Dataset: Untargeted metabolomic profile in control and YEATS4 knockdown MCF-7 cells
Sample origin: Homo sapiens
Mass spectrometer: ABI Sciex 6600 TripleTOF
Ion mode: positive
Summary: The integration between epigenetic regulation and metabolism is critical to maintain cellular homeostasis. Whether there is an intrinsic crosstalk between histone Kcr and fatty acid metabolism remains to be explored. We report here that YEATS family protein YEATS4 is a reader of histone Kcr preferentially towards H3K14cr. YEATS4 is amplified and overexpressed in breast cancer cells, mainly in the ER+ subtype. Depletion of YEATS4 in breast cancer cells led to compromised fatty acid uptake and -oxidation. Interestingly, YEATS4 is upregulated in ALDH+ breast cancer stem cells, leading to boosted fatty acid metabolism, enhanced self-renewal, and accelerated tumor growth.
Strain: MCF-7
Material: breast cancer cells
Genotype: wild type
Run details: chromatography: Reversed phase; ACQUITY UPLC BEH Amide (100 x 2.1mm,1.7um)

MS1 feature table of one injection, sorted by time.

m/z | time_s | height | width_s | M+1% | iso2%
167.095 | 264 | 3.5e3 | 20 | - | -
125.029 | 264 | 2.4e3 | 21 | - | -
83.000 | 264 | 4.4e3 | 25 | - | -
157.022 | 265 | 6.9e3 | 21 | - | -
214.100 | 265 | 4.8e3 | 11 | - | -
274.149 | 265 | 3.2e3 | 3 | - | -
242.993 | 265 | 1.8e3 | 18 | - | -
298.002 | 265 | 1.7e3 | 11 | - | -
282.131 | 266 | 3.1e3 | 7 | 24 | -
189.129 | 266 | 3.0e3 | 3 | - | -
486.046 | 266 | 2.2e3 | 11 | - | -
414.969 | 267 | 5.2e3 | 16 | - | -
87.102 | 267 | 3.5e3 | 14 | - | -
122.085 | 267 | 3.0e3 | 6 | - | -
260.967 | 267 | 2.0e3 | 18 | - | -
240.996 | 267 | 9.4e3 | 17 | 18 | -
146.085 | 267 | 4.9e3 | 2 | - | -
246.142 | 267 | 2.8e3 | 4 | - | -
335.120 | 268 | 1.0e4 | 3 | 18 | -
159.002 | 268 | 7.4e3 | 10 | - | -
412.186 | 268 | 2.5e3 | 3 | 21 | -
410.056 | 268 | 2.4e3 | 18 | - | -
338.981 | 269 | 4.9e3 | 11 | 11 | -
139.054 | 269 | 4.5e3 | 3 | - | -
162.081 | 269 | 2.3e3 | 5 | - | -
545.315 | 269 | 1.4e3 | 3 | - | -
180.082 | 270 | 6.7e3 | 3 | - | -
214.961 | 270 | 6.3e3 | 18 | - | -
138.070 | 270 | 5.5e3 | 3 | - | -
398.992 | 270 | 2.1e3 | 12 | 25 | -
220.125 | 270 | 1.9e3 | 8 | - | -
198.983 | 270 | 1.8e3 | 17 | - | -
372.958 | 270 | 1.3e3 | 11 | - | -
136.066 | 270 | 5.8e3 | 12 | - | -
260.169 | 270 | 3.3e3 | 4 | 14 | -
228.078 | 270 | 2.0e3 | 5 | - | -
268.114 | 270 | 1.7e3 | 16 | - | -
323.003 | 270 | 1.5e3 | 16 | - | -
215.146 | 271 | 1.0e4 | 4 | - | -
180.984 | 271 | 3.8e3 | 12 | - | -
274.176 | 271 | 1.6e3 | 4 | 22 | -
172.949 | 271 | 1.6e3 | 13 | - | -
269.124 | 272 | 1.3e3 | 2 | - | -
155.086 | 273 | 2.1e3 | 4 | - | -
547.309 | 273 | 1.9e3 | 4 | 33 | -
123.059 | 274 | 6.1e3 | 4 | - | -
141.070 | 274 | 5.9e3 | 3 | - | -
183.049 | 274 | 2.3e3 | 3 | - | -
295.075 | 274 | 3.8e3 | 2 | - | -
321.971 | 274 | 3.6e3 | 4 | - | -
245.981 | 274 | 2.7e3 | 4 | - | -
286.187 | 274 | 1.7e3 | 4 | - | -
237.095 | 274 | 1.4e3 | 7 | - | -
335.120 | 275 | 1.4e3 | 3 | - | -
523.069 | 276 | 1.3e4 | 4 | 19 | 19
1018.194 | 276 | 1.2e4 | 3 | - | -
270.020 | 276 | 1.1e4 | 3 | - | -
582.570 | 276 | 1.1e4 | 3 | 36 | -
398.045 | 276 | 9.8e3 | 4 | - | -
387.051 | 276 | 9.0e3 | 2 | - | -
253.042 | 276 | 8.8e3 | 3 | - | -
457.549 | 276 | 7.9e3 | 3 | 43 | -
395.543 | 276 | 7.8e3 | 3 | - | -
789.075 | 276 | 7.3e3 | 4 | 39 | -
645.078 | 276 | 6.7e3 | 3 | - | -
707.591 | 276 | 6.5e3 | 3 | - | -
520.060 | 276 | 6.2e3 | 3 | 32 | -
583.570 | 276 | 5.8e3 | 3 | 35 | -
914.096 | 276 | 5.7e3 | 4 | 30 | 45
518.112 | 276 | 5.5e3 | 3 | - | -
332.531 | 276 | 4.6e3 | 3 | - | -
388.049 | 276 | 4.0e3 | 3 | - | -
1023.150 | 276 | 3.9e3 | 3 | - | -
521.060 | 276 | 3.7e3 | 3 | - | -
257.126 | 276 | 3.3e3 | 4 | - | -
648.082 | 276 | 3.0e3 | 4 | 39 | 29
507.165 | 276 | 2.8e3 | 4 | - | -
400.040 | 276 | 2.3e3 | 4 | - | -
418.007 | 276 | 1.9e3 | 4 | - | -
632.187 | 276 | 1.7e3 | 3 | - | -
777.102 | 276 | 1.5e3 | 3 | - | -
727.566 | 276 | 1.4e3 | 3 | - | -
269.171 | 277 | 1.3e4 | 5 | - | -
664.055 | 277 | 6.5e3 | 4 | 26 | 23
539.035 | 277 | 6.1e3 | 4 | 27 | -
273.016 | 277 | 5.7e3 | 4 | 26 | 29
189.024 | 277 | 4.0e3 | 4 | - | -
447.255 | 277 | 3.3e3 | 3 | - | -
433.263 | 277 | 3.2e3 | 4 | - | -
476.523 | 277 | 1.9e3 | 4 | 35 | -
270.523 | 277 | 1.8e3 | 3 | - | -
781.092 | 277 | 1.3e3 | 3 | - | -
310.976 | 277 | 2.2e3 | 5 | - | -
811.052 | 277 | 1.9e3 | 2 | - | -
686.038 | 277 | 1.8e3 | 4 | - | -
171.082 | 277 | 1.6e3 | 5 | - | -
261.144 | 278 | 5.8e3 | 4 | - | -
470.075 | 278 | 4.3e3 | 3 | - | -
264.081 | 278 | 3.9e3 | 3 | - | -
109.067 | 278 | 3.2e3 | 3 | - | -
